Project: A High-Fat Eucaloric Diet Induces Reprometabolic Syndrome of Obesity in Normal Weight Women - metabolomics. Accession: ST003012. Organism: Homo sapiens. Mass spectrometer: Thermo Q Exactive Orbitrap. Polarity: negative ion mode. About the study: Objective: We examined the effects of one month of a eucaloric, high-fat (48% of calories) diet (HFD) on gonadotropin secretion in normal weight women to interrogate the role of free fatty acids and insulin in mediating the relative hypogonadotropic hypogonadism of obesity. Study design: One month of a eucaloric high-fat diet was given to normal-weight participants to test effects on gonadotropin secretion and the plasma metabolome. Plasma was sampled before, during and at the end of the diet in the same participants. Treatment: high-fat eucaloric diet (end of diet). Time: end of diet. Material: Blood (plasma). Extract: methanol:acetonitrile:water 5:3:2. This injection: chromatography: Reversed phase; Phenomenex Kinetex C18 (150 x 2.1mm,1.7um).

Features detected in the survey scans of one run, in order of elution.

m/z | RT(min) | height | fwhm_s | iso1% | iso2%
473.385 | 3.72 | 9.9e4 | 4 | - | -
297.280 | 3.72 | 9.0e4 | 3 | - | -
702.597 | 3.72 | 8.7e4 | 2 | - | -
594.376 | 3.72 | 8.7e4 | 6 | - | -
180.033 | 3.72 | 8.5e4 | 4 | - | -
142.943 | 3.72 | 8.5e4 | 2 | - | -
178.066 | 3.73 | 9.8e4 | 3 | - | -
139.014 | 3.73 | 8.5e4 | 7 | - | -
215.093 | 3.73 | 8.1e4 | 6 | - | -
113.071 | 3.73 | 5.0e4 | 2 | - | -
140.939 | 3.74 | 1.0e5 | 11 | - | -
185.074 | 3.74 | 8.8e4 | 3 | - | -
150.049 | 3.74 | 6.6e4 | 3 | - | -
258.100 | 3.74 | 6.5e4 | 5 | - | -
151.070 | 3.74 | 6.3e4 | 6 | - | -
221.104 | 3.74 | 5.4e4 | 2 | - | -
116.924 | 3.75 | 4.0e5 | 2 | - | -
346.993 | 3.75 | 3.5e5 | 4 | - | -
885.551 | 3.75 | 2.4e5 | 5 | 53 | -
288.073 | 3.75 | 1.6e5 | 1 | - | -
194.049 | 3.75 | 1.5e5 | 3 | - | -
160.087 | 3.75 | 1.0e5 | 2 | - | -
207.088 | 3.75 | 1.0e5 | 6 | - | -
117.931 | 3.75 | 9.6e4 | 9 | - | -
192.088 | 3.75 | 7.1e4 | 5 | - | -
147.074 | 3.75 | 6.9e4 | 2 | - | -
148.087 | 3.75 | 6.2e4 | 4 | - | -
861.551 | 3.75 | 5.7e4 | 3 | - | -
96.044 | 3.75 | 5.6e4 | 1 | - | -
595.495 | 3.75 | 2.2e5 | 4 | 35 | -
134.893 | 3.75 | 1.8e5 | 3 | - | -
922.492 | 3.75 | 1.6e5 | 6 | - | -
161.913 | 3.76 | 5.3e4 | 2 | - | -
840.533 | 3.76 | 3.8e4 | 2 | - | -
96.065 | 3.77 | 6.9e4 | 2 | - | -
94.508 | 3.77 | 5.3e4 | 3 | - | -
153.030 | 3.77 | 4.2e4 | 6 | - | -
598.371 | 3.77 | 4.1e4 | 2 | - | -
792.576 | 3.77 | 4.7e5 | 5 | 42 | 37
890.592 | 3.77 | 3.1e5 | 2 | 58 | 22
816.577 | 3.77 | 3.0e5 | 5 | 52 | -
818.592 | 3.77 | 2.7e5 | 3 | 37 | -
700.530 | 3.77 | 2.1e5 | 3 | - | -
744.556 | 3.77 | 2.0e5 | 3 | 51 | -
840.576 | 3.77 | 1.7e5 | 5 | 43 | -
820.607 | 3.77 | 1.4e5 | 2 | 41 | -
923.495 | 3.77 | 9.8e4 | 4 | 49 | -
752.561 | 3.77 | 7.9e4 | 2 | - | -
257.846 | 3.77 | 7.8e4 | 3 | - | -
844.608 | 3.77 | 7.8e4 | 4 | - | -
742.540 | 3.77 | 7.4e4 | 3 | 42 | -
871.692 | 3.77 | 7.1e4 | 2 | - | -
716.525 | 3.77 | 6.2e4 | 2 | - | -
748.529 | 3.77 | 6.1e4 | 2 | - | -
722.514 | 3.77 | 6.0e4 | 2 | - | -
96.177 | 3.77 | 4.3e4 | 4 | - | -
80.729 | 3.77 | 4.2e4 | 1 | - | -
876.577 | 3.78 | 4.3e5 | 3 | 53 | 17
160.935 | 3.78 | 3.9e5 | 5 | 14 | -
256.846 | 3.78 | 3.0e5 | 4 | - | -
826.561 | 3.78 | 2.3e5 | 3 | 52 | -
806.592 | 3.78 | 1.6e5 | 3 | 45 | -
830.593 | 3.78 | 1.1e5 | 3 | - | -
453.272 | 3.78 | 5.9e4 | 2 | - | -
765.550 | 3.78 | 5.9e4 | 5 | - | -
766.542 | 3.78 | 3.9e4 | 2 | - | -
802.561 | 3.78 | 4.1e5 | 3 | 49 | -
804.576 | 3.78 | 3.5e5 | 3 | 47 | -
918.549 | 3.78 | 1.8e5 | 2 | 53 | -
351.203 | 3.78 | 1.5e5 | 3 | - | -
94.509 | 3.78 | 1.2e5 | 2 | - | -
844.533 | 3.78 | 9.6e4 | 2 | 61 | -
252.903 | 3.78 | 9.4e4 | 2 | - | -
185.915 | 3.78 | 8.0e4 | 2 | - | -
174.886 | 3.78 | 7.9e4 | 2 | - | -
932.564 | 3.78 | 7.7e4 | 3 | - | -
857.677 | 3.78 | 7.6e4 | 4 | 62 | -
167.020 | 3.78 | 7.0e4 | 4 | - | -
164.034 | 3.78 | 6.8e4 | 2 | - | -
207.105 | 3.78 | 5.9e4 | 3 | - | -
854.592 | 3.78 | 5.4e4 | 2 | - | -
91.002 | 3.79 | 4.2e5 | 2 | - | -
285.083 | 3.79 | 3.8e5 | 3 | - | -
180.972 | 3.79 | 3.6e5 | 2 | - | -
248.961 | 3.79 | 3.5e5 | 2 | - | -
101.932 | 3.79 | 2.6e5 | 4 | - | -
173.056 | 3.79 | 2.4e5 | 1 | - | -
201.088 | 3.79 | 2.2e5 | 1 | - | -
128.958 | 3.79 | 2.2e5 | 2 | - | -
750.529 | 3.79 | 2.0e5 | 3 | 41 | -
262.976 | 3.79 | 2.0e5 | 2 | - | -
524.279 | 3.79 | 1.9e5 | 3 | 38 | -
145.923 | 3.79 | 1.8e5 | 3 | - | -
387.115 | 3.79 | 1.7e5 | 1 | - | -
316.948 | 3.79 | 1.2e5 | 1 | - | -
98.938 | 3.79 | 1.2e5 | 4 | - | -
102.955 | 3.79 | 1.1e5 | 3 | - | -
330.964 | 3.79 | 1.1e5 | 2 | - | -
129.975 | 3.79 | 1.0e5 | 3 | - | -
102.018 | 3.79 | 9.4e4 | 2 | - | -
